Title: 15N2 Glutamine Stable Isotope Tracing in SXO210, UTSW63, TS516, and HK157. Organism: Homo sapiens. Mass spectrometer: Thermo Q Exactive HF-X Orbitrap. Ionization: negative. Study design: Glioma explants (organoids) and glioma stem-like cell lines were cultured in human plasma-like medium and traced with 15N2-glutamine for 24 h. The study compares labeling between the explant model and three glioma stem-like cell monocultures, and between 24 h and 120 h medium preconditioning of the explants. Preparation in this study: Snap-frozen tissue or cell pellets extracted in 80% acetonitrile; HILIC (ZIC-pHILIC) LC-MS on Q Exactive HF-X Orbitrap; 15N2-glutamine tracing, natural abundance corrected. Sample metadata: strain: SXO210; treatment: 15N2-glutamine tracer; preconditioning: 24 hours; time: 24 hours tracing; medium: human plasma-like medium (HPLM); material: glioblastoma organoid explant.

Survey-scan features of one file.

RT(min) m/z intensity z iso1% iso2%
6.00 273.076 6.8e4 - - -
6.00 321.896 6.2e4 - - -
6.00 331.959 4.9e4 - - -
6.00 281.903 4.8e4 - - -
6.00 146.962 4.7e4 - - -
6.02 232.925 6.2e5 - - -
6.02 143.991 5.5e5 - - -
6.02 154.947 2.9e5 - - -
6.02 173.957 1.5e5 - - -
6.02 148.970 1.2e5 - - -
6.02 146.932 1.1e5 - - -
6.02 310.902 1.1e5 - - -
6.02 254.961 9.0e4 - - -
6.02 159.965 6.8e4 - - -
6.02 146.969 6.5e4 - - -
6.02 184.032 3.8e4 - - -
6.04 146.968 1.8e5 - - -
6.04 119.947 1.5e5 - - -
6.04 123.009 7.8e4 - - -
6.04 119.038 6.1e4 - - -
6.06 101.981 1.6e5 - - -
6.06 225.244 8.7e4 - - -
6.06 116.043 4.8e4 - - -
6.08 219.977 5.6e4 - - -
6.10 352.105 9.4e4 - - -
6.14 302.890 1.2e5 - - -
6.14 156.994 8.0e4 - - -
6.14 400.867 5.0e4 - - -
6.14 156.954 4.9e4 - - -
6.16 119.011 1.4e5 - - -
6.16 141.013 1.2e5 - - -
6.16 124.004 7.1e4 - - -
6.16 242.078 6.5e4 - - -
6.16 132.057 5.8e4 - - -
6.16 243.075 4.2e4 - - -
6.16 322.967 4.0e4 - - -
6.18 106.041 6.2e5 - - -
6.18 120.038 4.8e5 - - -
6.18 83.025 2.0e5 - - -
6.18 87.047 4.7e4 - - -
6.18 101.080 4.1e4 - - -
6.20 156.993 1.6e5 - - -
6.20 141.048 1.6e5 - - -
6.20 119.059 1.5e5 - - -
6.20 119.033 7.9e4 - - -
6.20 157.027 4.4e4 - - -
6.20 240.964 4.3e4 - - -
6.22 203.082 2.8e5 1 13 -
6.22 141.013 1.0e5 - - -
6.22 187.010 4.2e4 - - -
6.24 236.918 1.3e5 - - -
6.24 384.951 9.2e4 - - -
6.24 164.035 7.4e4 - - -
6.24 368.919 7.3e4 - - -
6.24 466.896 6.8e4 - - -
6.24 230.047 5.5e4 - - -
6.26 220.944 2.9e5 - - -
6.26 344.958 2.2e5 - - -
6.26 318.921 1.4e5 - - -
6.26 328.984 1.2e5 - - -
6.26 426.961 1.1e5 - - -
6.26 276.936 5.8e4 - - -
6.26 466.953 5.3e4 - - -
6.26 387.026 5.1e4 - - -
6.26 94.972 4.9e4 - - -
6.27 140.986 2.4e5 - - -
6.27 148.044 1.6e5 - - -
6.27 283.028 1.0e5 - - -
6.27 286.973 9.8e4 - - -
6.27 400.924 9.3e4 - - -
6.27 270.975 9.0e4 - - -
6.27 436.975 7.6e4 - - -
6.27 482.870 5.5e4 - - -
6.27 450.922 4.2e4 - - -
6.27 127.051 3.9e4 - - -
6.27 77.864 3.9e4 - - -
6.29 171.027 4.0e5 - - -
6.29 262.955 3.7e5 - - -
6.29 83.025 1.3e5 - - -
6.29 243.967 1.2e5 - - -
6.29 384.893 1.0e5 - - -
6.29 174.002 9.8e4 - - -
6.29 156.998 9.5e4 - - -
6.29 288.986 8.8e4 - - -
6.29 502.947 6.5e4 - - -
6.29 368.976 5.6e4 - - -
6.29 192.998 4.8e4 - - -
6.29 201.038 3.8e4 - - -
6.31 115.021 4.6e5 - - -
6.31 225.245 1.8e5 - - -
6.31 302.947 1.7e5 - - -
6.31 143.021 1.3e5 - - -
6.31 247.013 8.9e4 - - -
6.31 221.012 7.6e4 - - -
6.31 442.935 7.1e4 - - -
6.31 365.031 4.5e4 - - -
6.31 442.993 4.2e4 - - -
6.31 518.978 3.9e4 - - -
6.33 114.024 1.5e5 - - -
6.33 165.058 6.0e4 - - -
6.33 223.798 4.9e4 - - -
6.33 133.031 4.4e4 - - -
6.33 146.908 4.3e4 - - -
6.33 324.043 4.3e4 - - -
6.35 119.031 9.9e4 - - -
6.35 144.066 4.7e4 - - -
6.35 368.079 4.3e4 - - -
6.35 119.039 3.8e4 - - -
6.37 246.981 2.4e5 - - -
6.37 327.062 4.3e4 - - -
6.37 239.140 3.9e4 - - -
6.39 145.087 3.8e4 - - -
6.43 498.902 3.7e4 - - -
6.45 238.994 1.2e5 - - -
6.45 152.023 7.0e4 - - -
6.45 174.829 4.9e4 - - -
6.45 115.015 4.9e4 - - -
6.47 338.998 8.8e4 - - -
6.47 156.998 6.4e4 - - -
6.47 108.020 5.9e4 - - -
6.47 486.973 4.9e4 - - -
6.47 136.040 4.4e4 - - -
6.49 236.971 5.2e4 - - -
6.49 322.972 5.1e4 - - -
6.49 130.992 4.1e4 - - -
6.49 87.047 3.9e4 - - -
6.51 156.912 7.3e4 - - -
6.51 421.002 6.2e4 - - -
6.51 127.076 3.8e4 - - -
6.53 307.112 1.0e5 - - -
6.53 360.990 9.0e4 - - -
6.53 141.013 9.0e4 - - -
6.53 241.973 6.0e4 - - -
6.53 151.061 5.3e4 - - -
6.55 242.966 4.7e5 - - -
6.55 256.995 1.6e5 - - -
6.55 125.901 1.4e5 - - -
6.55 152.002 1.3e5 - - -
6.55 215.129 7.7e4 - - -
6.55 318.864 5.4e4 - - -
6.55 482.928 4.9e4 - - -
6.55 518.921 4.7e4 - - -
6.55 256.938 3.9e4 - - -
6.57 201.025 7.2e5 1 6 4
6.57 192.958 4.8e4 - - -
6.57 216.943 4.1e4 - - -
6.58 101.062 1.2e5 - - -
6.58 216.997 4.6e4 - - -
6.58 217.062 4.3e4 - - -
6.60 244.965 3.3e5 1 8 -
6.60 220.996 7.9e4 - - -
6.60 198.038 7.3e4 - - -
6.60 283.081 7.0e4 - - -
6.60 231.978 5.8e4 - - -
6.60 158.995 4.2e4 - - -
6.60 191.056 3.9e4 - - -
6.62 218.006 2.4e5 1 24 -
6.62 156.994 1.0e5 - - -
6.62 282.084 7.2e4 - - -
6.62 141.030 5.6e4 - - -
6.64 196.059 1.2e5 - - -
6.64 165.058 6.1e4 - - -
6.64 89.941 4.8e4 - - -
6.64 214.833 4.4e4 - - -
6.66 157.994 1.6e5 - - -
6.66 198.075 9.4e4 - - -
6.66 156.954 4.7e4 - - -
6.66 600.924 3.8e4 - - -
6.68 209.004 4.7e4 - - -
6.68 376.963 4.0e4 - - -
6.70 187.010 1.1e5 - - -
6.70 202.026 9.9e4 - - -
6.70 284.990 4.9e4 - - -
6.72 141.013 1.1e5 - - -
6.72 121.039 1.0e5 - - -
6.72 129.032 8.9e4 - - -
6.72 463.012 8.5e4 - - -
6.72 314.980 5.9e4 - - -
6.72 165.015 5.3e4 - - -
6.74 381.009 1.6e5 - - -
6.74 272.969 7.1e4 - - -
6.74 184.028 5.1e4 - - -
6.76 202.987 4.8e5 - - -
6.76 256.086 9.6e4 - - -
6.76 210.038 4.9e4 - - -
6.76 166.994 4.6e4 - - -
6.76 144.973 4.5e4 - - -
6.76 228.951 3.8e4 - - -
6.78 142.975 4.8e5 - - -
6.78 129.019 3.6e5 - - -
6.78 114.019 2.6e5 - - -
6.78 129.032 2.1e5 - - -
6.78 91.004 1.5e5 - - -
6.78 162.077 5.2e4 - - -
6.78 141.030 5.2e4 - - -
6.78 295.050 4.3e4 - - -
6.80 105.019 6.1e5 - - -
6.80 319.094 3.0e5 1 11 -
6.80 259.073 2.3e5 - - -
6.80 119.011 1.4e5 - - -
6.80 160.977 9.0e4 - - -
6.80 226.954 7.7e4 - - -
6.80 335.068 7.6e4 - - -
6.80 164.980 7.3e4 - - -
6.82 115.004 4.0e5 - - -
6.82 275.047 7.6e4 - - -
6.82 238.089 3.8e4 - - -
6.84 127.897 1.1e5 - - -
6.84 71.014 6.0e4 - - -
6.86 141.048 1.6e5 - - -
6.86 354.972 7.4e4 - - -
6.86 157.027 4.5e4 - - -
6.88 158.989 3.2e5 - - -
6.88 420.944 5.1e4 - - -
6.90 136.863 5.4e4 - - -
6.90 156.030 4.5e4 - - -
6.90 416.898 4.2e4 - - -
6.90 452.949 4.0e4 - - -
6.91 234.976 1.5e5 - - -
6.91 156.993 1.4e5 - - -
6.91 232.975 1.2e5 - - -
6.91 175.996 5.0e4 - - -
6.93 132.982 3.1e5 - - -
6.93 299.006 2.9e5 - - -
6.93 203.023 1.2e5 - - -
6.93 396.983 1.1e5 - - -
6.93 278.986 7.0e4 - - -
6.93 584.950 4.4e4 - - -
6.95 374.992 8.0e4 - - -
6.95 334.895 5.7e4 - - -
6.97 220.119 3.8e5 1 11 -
6.97 146.082 1.5e5 - - -
6.97 305.023 7.7e4 - - -
6.97 124.004 7.3e4 - - -
6.97 478.986 6.9e4 - - -
6.97 124.991 6.4e4 - - -
6.97 183.027 5.2e4 - - -
6.97 206.103 4.8e4 - - -
6.97 105.021 4.6e4 - - -
6.97 320.997 3.8e4 - - -
6.99 141.049 1.2e5 - - -
6.99 146.046 1.1e5 - - -
6.99 215.023 4.8e4 - - -
6.99 215.033 4.3e4 - - -
6.99 116.043 4.1e4 - - -
7.01 127.003 1.2e5 - - -
7.01 410.987 6.2e4 - - -
7.01 179.035 5.1e4 - - -
7.01 115.015 4.0e4 - - -
7.01 128.010 3.8e4 - - -
7.03 278.929 1.5e5 - - -
7.03 155.004 1.2e5 - - -
7.03 163.051 3.9e4 - - -
7.03 213.149 3.8e4 - - -
7.05 106.041 5.9e5 - - -
7.05 180.066 4.7e5 1 9 -
7.05 83.025 1.9e5 - - -
7.05 137.035 1.6e5 - - -
7.05 360.932 1.3e5 - - -
7.05 201.113 8.7e4 - - -
7.05 110.036 6.1e4 - - -
7.05 262.069 5.2e4 - - -
7.07 102.019 3.4e5 - - -
7.07 223.020 2.5e5 - - -
7.07 157.062 1.3e5 - - -
7.07 345.015 6.8e4 - - -
7.07 118.041 6.2e4 - - -
7.07 524.938 5.3e4 - - -
7.07 403.000 3.8e4 - - -
7.09 156.993 1.5e5 - - -
7.09 263.012 1.0e5 - - -
7.09 221.082 3.8e4 - - -
7.13 140.986 3.1e5 - - -
7.13 222.134 1.1e5 - - -
7.13 141.020 8.1e4 - - -
7.13 139.999 4.5e4 - - -
7.14 116.928 1.5e5 - - -
7.14 286.953 6.1e4 - - -
7.16 466.896 4.0e4 - - -
7.20 83.025 2.4e5 - - -
7.20 362.906 5.3e4 - - -
7.20 191.056 4.3e4 - - -
7.22 122.022 1.9e5 - - -
7.22 180.088 1.1e5 - - -
7.22 212.835 5.0e4 - - -
7.22 165.040 4.8e4 - - -
7.22 186.113 4.6e4 - - -
7.22 194.988 4.5e4 - - -
7.22 173.056 4.4e4 - - -
7.24 136.007 1.9e5 - - -
7.24 102.056 1.6e5 - - -
7.24 141.020 6.9e4 - - -
7.24 173.082 6.0e4 - - -
7.24 94.030 5.9e4 - - -
7.26 99.006 6.1e5 - - -
7.26 235.953 2.7e5 - - -
7.26 152.996 2.6e5 - - -
7.26 183.974 1.3e5 - - -
7.26 267.010 9.9e4 - - -
7.26 216.087 4.5e4 - - -
7.28 195.044 9.8e4 - - -
7.28 199.097 4.8e4 - - -
7.28 87.047 4.5e4 - - -
7.30 181.072 1.4e5 - - -
7.30 195.855 8.8e4 - - -
7.30 192.088 6.0e4 - - -
7.30 522.886 5.7e4 - - -
7.30 313.931 5.1e4 - - -
7.32 197.852 1.2e5 - - -
7.32 538.860 7.7e4 - - -
7.32 187.061 5.0e4 - - -
7.32 133.992 4.8e4 - - -
7.32 184.061 4.6e4 - - -
7.34 314.928 5.6e4 - - -
7.34 209.024 5.6e4 - - -
7.34 356.898 5.3e4 - - -
7.36 152.002 3.7e5 - - -
7.36 181.009 2.7e5 - - -
7.36 358.880 4.9e4 - - -
7.36 154.087 4.4e4 - - -
7.36 155.046 3.8e4 - - -
7.36 383.114 3.8e4 - - -
7.38 94.998 3.8e4 - - -
7.40 340.924 1.4e5 - - -
7.40 124.004 7.2e4 - - -
7.40 192.051 6.8e4 - - -
7.40 194.940 4.8e4 - - -
7.41 165.058 3.0e5 - - -
7.41 127.076 2.4e5 - - -
7.41 225.248 8.5e4 - - -
7.41 218.919 7.9e4 - - -
7.43 142.996 1.4e5 - - -
7.43 254.961 1.3e5 - - -
7.43 139.984 1.2e5 - - -
7.43 440.883 8.7e4 - - -
7.43 194.877 5.0e4 - - -
7.43 276.943 4.9e4 - - -
7.43 339.927 4.6e4 - - -
7.43 238.911 4.5e4 - - -
7.43 280.903 4.2e4 - - -
7.45 176.826 2.2e5 - - -
7.45 216.780 1.6e5 - - -
7.45 122.025 1.6e5 - - -
7.45 221.024 1.3e5 - - -
7.45 233.978 9.5e4 - - -
7.45 140.002 8.6e4 - - -
7.45 218.778 6.3e4 - - -
7.45 207.051 5.7e4 - - -
7.47 83.025 3.9e5 - - -
7.47 298.886 2.6e5 - - -
7.47 91.030 1.5e5 - - -
7.47 132.057 1.5e5 - - -
7.47 212.785 1.4e5 - - -
7.47 302.880 1.0e5 - - -
7.47 107.036 8.5e4 - - -
7.47 239.077 7.0e4 - - -
7.47 196.983 6.9e4 - - -
7.47 221.082 6.6e4 - - -
7.47 264.906 6.4e4 - - -
7.47 304.878 6.2e4 - - -
7.47 262.909 6.0e4 - - -
7.47 261.061 5.7e4 - - -
7.47 136.863 5.6e4 - - -
7.47 80.012 5.1e4 - - -
7.47 133.052 4.9e4 - - -
7.47 283.068 3.9e4 - - -
7.49 174.827 3.5e5 - - -
7.49 214.783 2.6e5 - - -
7.49 300.883 2.4e5 - - -
7.49 272.883 1.7e5 - - -
7.49 165.013 1.5e5 - - -
7.49 121.054 1.1e5 - - -
7.49 137.996 1.1e5 - - -
7.49 179.014 9.9e4 - - -
7.49 175.828 9.1e4 - - -
7.49 122.976 7.8e4 - - -
7.49 218.779 7.2e4 - - -
7.49 270.935 6.0e4 - - -
7.49 268.901 5.0e4 - - -
7.49 220.916 4.9e4 - - -
7.49 149.045 4.0e4 - - -
7.51 200.023 1.4e5 - - -
7.51 77.040 9.4e4 - - -
7.51 167.836 7.6e4 - - -
7.51 172.915 6.8e4 - - -
7.51 97.041 6.0e4 - - -
7.51 132.946 5.2e4 - - -
7.51 124.003 5.0e4 - - -
7.51 82.030 5.0e4 - - -
7.51 138.028 4.1e4 - - -
7.53 158.970 1.3e5 - - -
7.53 169.833 8.7e4 - - -
7.53 90.971 8.0e4 - - -
7.53 125.097 6.3e4 - - -
7.53 434.875 5.1e4 - - -
7.53 94.925 4.4e4 - - -
7.53 200.912 4.0e4 - - -
7.55 116.972 3.2e5 - - -
7.55 339.200 2.5e5 - - -
7.55 292.946 1.2e5 - - -
